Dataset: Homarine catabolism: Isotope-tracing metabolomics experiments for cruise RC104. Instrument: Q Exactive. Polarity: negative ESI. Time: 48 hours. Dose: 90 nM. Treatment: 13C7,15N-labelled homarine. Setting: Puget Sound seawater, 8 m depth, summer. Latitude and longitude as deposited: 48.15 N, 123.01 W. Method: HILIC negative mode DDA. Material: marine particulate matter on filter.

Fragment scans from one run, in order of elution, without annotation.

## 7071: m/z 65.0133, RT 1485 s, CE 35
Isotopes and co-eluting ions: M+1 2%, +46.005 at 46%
strong (>30%): 65.0133
weak (<5%): 64.0055

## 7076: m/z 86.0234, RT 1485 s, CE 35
strong (>30%): 86.0235
weak (<5%): 57.9922 58.0286 59.0126 68.0129 73.8989 73.9661

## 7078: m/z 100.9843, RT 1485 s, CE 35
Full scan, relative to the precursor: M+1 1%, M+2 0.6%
strong (>30%): 56.9946 60.9919
weak (<5%): 53.9707 64.9797

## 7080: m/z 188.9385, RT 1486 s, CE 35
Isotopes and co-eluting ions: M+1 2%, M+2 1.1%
strong (>30%): 56.9946 188.9387
medium (5-30%): 59.9841 162.9592

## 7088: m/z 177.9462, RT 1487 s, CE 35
strong (>30%): 71.9816
medium (5-30%): 56.9946 122.9664
weak (<5%): 65.9973 107.0238 109.0395 121.0397 137.0346 140.9771 148.0506 151.0503 155.9641 166.9565 177.9463

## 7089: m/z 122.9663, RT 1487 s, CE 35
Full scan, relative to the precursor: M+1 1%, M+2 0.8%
strong (>30%): 56.9945 59.9840
medium (5-30%): 65.0133 81.0447 122.9664
weak (<5%): 65.0247 76.9951 79.9419

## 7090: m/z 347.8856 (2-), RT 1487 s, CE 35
strong (>30%): 188.9386 206.9493 294.9033 312.9142 400.8675
medium (5-30%): 56.9945 162.9592 347.8856 506.8320
weak (<5%): 59.9840 268.9239 356.9044

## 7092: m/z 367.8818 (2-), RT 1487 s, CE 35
strong (>30%): 188.9386 206.9493 294.9034 312.9143 334.8962 347.8857 400.8676
medium (5-30%): 56.9946 228.9314 367.8818 506.8320
weak (<5%): 162.9591 356.9037 401.8711 612.7961 718.7618

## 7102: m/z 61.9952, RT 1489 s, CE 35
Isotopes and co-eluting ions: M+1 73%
strong (>30%): 61.9871 61.9952
weak (<5%): 60.9919

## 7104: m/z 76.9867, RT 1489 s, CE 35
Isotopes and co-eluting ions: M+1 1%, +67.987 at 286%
strong (>30%): 59.9841
medium (5-30%): 76.9868

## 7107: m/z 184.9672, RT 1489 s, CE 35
strong (>30%): 59.9148 64.0966 91.0287 93.9671 97.8942 158.0350

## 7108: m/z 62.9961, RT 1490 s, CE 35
strong (>30%): 62.9961

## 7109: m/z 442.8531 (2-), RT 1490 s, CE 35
strong (>30%): 402.8719 442.8526
medium (5-30%): 188.9386 190.9429 206.9493 246.9297 294.9035 296.9077 312.9144 314.9187 378.8733 400.8677 484.8375
weak (<5%): 208.9537 352.8943 356.9046 358.9085 429.8625 458.8589 486.8550 506.8317

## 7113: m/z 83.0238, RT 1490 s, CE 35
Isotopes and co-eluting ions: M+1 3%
strong (>30%): 83.0238
weak (<5%): 65.0133 65.0462 65.9973 68.0004

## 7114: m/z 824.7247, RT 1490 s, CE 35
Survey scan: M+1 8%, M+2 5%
strong (>30%): 400.8676 506.8317 612.7964 824.7252
medium (5-30%): 188.9383 206.9489 217.8936 294.9030 718.7626
weak (<5%): 59.9663 59.9840 188.9305 312.9141 502.9622 514.7070 541.1078 692.5378

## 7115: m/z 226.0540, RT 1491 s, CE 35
strong (>30%): 57.0333 141.0005 156.0115 226.0539
medium (5-30%): 63.9612 92.0493 93.0334 172.0508 199.0624 214.0389
weak (<5%): 64.9690 65.0133 90.9901 96.0077 158.0354

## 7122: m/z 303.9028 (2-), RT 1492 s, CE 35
strong (>30%): 74.9926 188.9388 224.9476 400.8679
medium (5-30%): 75.9933 140.9646 158.9754 180.9574 206.9371 206.9495 246.9300 294.9036 312.9149 356.9050 506.8327
weak (<5%): 56.9946 225.9488 250.9400 292.9125 352.8945 378.8736 401.8717

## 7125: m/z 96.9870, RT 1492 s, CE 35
strong (>30%): 56.9945
medium (5-30%): 80.9156
weak (<5%): 78.9656

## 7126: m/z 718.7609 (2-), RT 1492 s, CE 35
strong (>30%): 400.8674 612.7960 718.7607
medium (5-30%): 506.8318 665.7789
weak (<5%): 188.9385 206.9492 213.9883 294.9032 312.9142 559.8141 613.2974 824.7247 877.7068 930.6895 1036.6537

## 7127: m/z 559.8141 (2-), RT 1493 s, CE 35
strong (>30%): 400.8675 559.8138
medium (5-30%): 188.9385 206.9493 294.9033 312.9142 506.8318 612.7961 718.7612
weak (<5%): 356.9043 824.7237

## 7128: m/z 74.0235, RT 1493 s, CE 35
strong (>30%): 57.9922 74.0235
medium (5-30%): 59.9840
weak (<5%): 59.0126

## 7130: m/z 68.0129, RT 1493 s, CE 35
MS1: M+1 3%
strong (>30%): 50.0024 68.0129
weak (<5%): 65.9973

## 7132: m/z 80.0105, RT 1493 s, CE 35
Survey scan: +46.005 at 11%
strong (>30%): 61.9694 63.9612 65.9002

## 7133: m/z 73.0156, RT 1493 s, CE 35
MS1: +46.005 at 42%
strong (>30%): 73.0157
medium (5-30%): 57.9922
weak (<5%): 50.3117 53.0027 70.2529

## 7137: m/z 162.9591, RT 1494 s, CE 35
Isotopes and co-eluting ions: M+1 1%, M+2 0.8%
strong (>30%): 56.9946 122.9664 140.9771
medium (5-30%): 162.9592
weak (<5%): 96.9871

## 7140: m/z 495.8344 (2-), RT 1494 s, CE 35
strong (>30%): 400.8678 495.8352
medium (5-30%): 188.9387 206.9494 246.9298 294.9036 312.9147 352.8944 440.8613 458.8587 482.8459 484.8416
weak (<5%): 356.9040 378.8734 429.8639 432.8797 442.8527 506.8321 564.8215 590.8025 612.7977 930.6882

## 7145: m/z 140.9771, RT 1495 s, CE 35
strong (>30%): 74.9925
medium (5-30%): 56.9945 63.9613 98.0235
weak (<5%): 62.9343 65.8873 71.8900 75.9934 81.0048 83.0239 84.0079 95.9309 99.0186 99.0552

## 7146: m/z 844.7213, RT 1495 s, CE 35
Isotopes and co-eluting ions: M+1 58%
strong (>30%): 188.9387 206.9500 400.8671 771.7443 791.7399 824.7252
medium (5-30%): 119.8795 174.0513 189.9203 219.0641 223.0047 294.9042 312.8828 312.9140 506.8328 537.0142 612.7994 665.7761 715.9243 718.7563 793.7545 844.7187

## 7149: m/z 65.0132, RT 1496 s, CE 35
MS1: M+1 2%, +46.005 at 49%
strong (>30%): 65.0133
weak (<5%): 64.0054

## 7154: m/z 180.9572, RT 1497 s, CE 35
strong (>30%): 74.9925 140.9645
medium (5-30%): 56.9945 158.9752
weak (<5%): 122.9664 166.9565 180.9573

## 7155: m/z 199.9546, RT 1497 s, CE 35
strong (>30%): 93.9898
medium (5-30%): 65.0132 80.9156 94.9918 146.0352 173.0464
weak (<5%): 65.9973 77.0132 91.0289 92.0241 95.0239 105.0445 106.0397 116.0243 119.0238 120.0190 130.0398 157.0511 158.0349 159.0304 173.0543 173.0824

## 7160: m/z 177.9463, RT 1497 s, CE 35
strong (>30%): 71.9816
medium (5-30%): 56.9946 122.9664 140.9771 151.0504 166.9565
weak (<5%): 65.0133 65.9973 68.0129 107.0239 109.0395 119.0239 121.0397 133.0398 136.0506 137.0347 148.0508 155.9644 177.9465

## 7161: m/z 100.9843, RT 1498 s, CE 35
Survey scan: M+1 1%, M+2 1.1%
strong (>30%): 56.9946 60.9919
medium (5-30%): 80.6715
weak (<5%): 52.6198 54.3913 57.1745 93.2057

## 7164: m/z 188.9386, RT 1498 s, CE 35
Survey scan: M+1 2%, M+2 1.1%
strong (>30%): 56.9946 188.9387
medium (5-30%): 59.9841 162.9592

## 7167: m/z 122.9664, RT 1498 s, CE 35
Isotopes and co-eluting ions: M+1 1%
strong (>30%): 56.9946 59.9840
medium (5-30%): 65.0132 122.9664
weak (<5%): 71.9567 81.0446 91.9914

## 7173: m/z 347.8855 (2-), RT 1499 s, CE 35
strong (>30%): 188.9386 206.9493 294.9034 312.9142 400.8676
medium (5-30%): 56.9946 162.9592 347.8857 506.8321
weak (<5%): 59.9840 215.3379 356.9042

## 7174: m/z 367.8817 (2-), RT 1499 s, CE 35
strong (>30%): 188.9386 206.9494 294.9034 312.9142 334.8962 347.8855 400.8676
medium (5-30%): 56.9945 162.9591 228.9314 367.8820 506.8316
weak (<5%): 348.3870 356.9041 401.8715 612.7964 718.7609
